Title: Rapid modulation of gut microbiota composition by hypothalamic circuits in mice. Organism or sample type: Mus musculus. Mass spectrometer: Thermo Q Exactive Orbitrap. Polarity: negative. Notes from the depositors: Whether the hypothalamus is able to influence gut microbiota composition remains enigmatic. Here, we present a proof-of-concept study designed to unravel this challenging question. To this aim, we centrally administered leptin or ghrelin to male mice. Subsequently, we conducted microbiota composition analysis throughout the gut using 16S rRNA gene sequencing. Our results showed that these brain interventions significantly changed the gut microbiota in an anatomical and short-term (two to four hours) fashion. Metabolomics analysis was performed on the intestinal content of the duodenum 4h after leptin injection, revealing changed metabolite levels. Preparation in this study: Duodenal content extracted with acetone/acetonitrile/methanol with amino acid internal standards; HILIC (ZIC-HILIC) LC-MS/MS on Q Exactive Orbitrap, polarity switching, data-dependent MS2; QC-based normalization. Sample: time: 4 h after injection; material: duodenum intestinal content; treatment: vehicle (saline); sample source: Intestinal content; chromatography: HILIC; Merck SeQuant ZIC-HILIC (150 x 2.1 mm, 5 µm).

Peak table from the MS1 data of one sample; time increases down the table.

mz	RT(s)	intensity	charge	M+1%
182.986	948	2.7e5	-	-
102.958	948	1.3e5	-	-
170.872	948	7.1e4	-	-
139.005	948	5.0e4	-	-
146.925	948	4.8e4	-	-
241.899	948	4.8e4	-	-
182.977	948	4.0e4	-	-
84.944	948	3.4e4	-	-
183.849	948	3.2e4	-	-
225.000	948	3.0e4	-	-
158.980	951	5.9e5	1	14
90.994	951	2.0e5	-	-
340.163	951	1.7e5	-	-
235.954	951	1.7e5	-	-
180.974	951	1.2e5	-	-
175.970	951	7.1e4	-	-
148.971	951	6.0e4	-	-
197.890	951	5.9e4	-	-
188.094	951	5.5e4	-	-
82.955	951	4.4e4	-	-
293.176	951	3.7e4	-	-
146.083	951	3.5e4	-	-
216.125	951	3.3e4	-	-
129.977	954	4.0e5	-	-
175.026	954	2.6e5	-	-
174.003	954	1.2e5	-	-
154.016	954	1.2e5	-	-
226.967	954	7.0e4	-	-
141.869	954	5.6e4	-	-
130.985	954	5.5e4	-	-
235.926	954	5.4e4	-	-
164.029	954	4.3e4	-	-
310.163	954	4.3e4	-	-
159.062	954	4.2e4	-	-
142.983	954	4.0e4	-	-
227.104	954	3.9e4	-	-
314.242	954	3.2e4	-	-
71.014	957	3.7e5	-	-
539.282	957	2.1e5	-	-
135.052	957	7.1e4	-	-
416.252	957	6.8e4	-	-
258.916	957	6.1e4	-	-
197.057	957	4.0e4	-	-
224.042	957	3.3e4	-	-
182.923	957	2.8e4	-	-
91.027	960	4.4e5	-	-
90.980	960	1.7e5	-	-
194.068	960	9.6e4	-	-
114.991	960	4.9e4	-	-
135.046	960	3.9e4	-	-
182.997	964	1.3e5	-	-
161.010	964	1.1e5	-	-
128.041	964	8.7e4	-	-
201.114	964	7.5e4	-	-
213.125	964	5.0e4	-	-
170.047	964	4.0e4	-	-
127.053	964	3.9e4	-	-
91.098	964	3.8e4	-	-
136.053	964	3.4e4	-	-
226.070	967	8.5e5	-	-
309.132	967	6.8e5	-	-
318.143	967	5.3e5	-	-
331.114	967	3.1e5	-	-
162.071	967	2.4e5	-	-
190.040	967	2.4e5	-	-
163.041	967	9.0e4	-	-
253.987	967	7.8e4	-	-
252.030	967	6.0e4	-	-
290.037	967	5.6e4	-	-
451.270	967	4.9e4	-	-
222.050	970	4.1e5	-	-
239.040	970	3.6e5	-	-
231.061	970	2.1e5	-	-
155.060	970	1.9e5	-	-
340.125	970	1.9e5	-	-
137.037	970	1.8e5	-	-
248.051	970	1.6e5	-	-
313.238	970	1.6e5	-	-
192.067	970	1.4e5	-	-
212.022	970	1.3e5	-	-
199.051	970	9.6e4	-	-
162.078	970	8.7e4	-	-
133.017	970	8.7e4	-	-
91.991	970	7.6e4	-	-
185.058	970	6.4e4	-	-
100.041	970	6.3e4	-	-
171.067	970	5.7e4	-	-
223.047	970	5.5e4	-	-
192.052	970	5.2e4	-	-
167.047	970	5.1e4	-	-
253.145	970	4.5e4	-	-
144.031	973	5.2e5	-	-
68.996	973	4.1e5	-	-
172.099	973	2.6e5	-	-
201.125	973	1.6e5	-	-
130.041	973	7.8e4	-	-
199.806	977	7.8e5	-	-
218.966	977	4.8e5	-	-
102.021	977	4.2e5	-	-
90.982	977	3.7e5	-	-
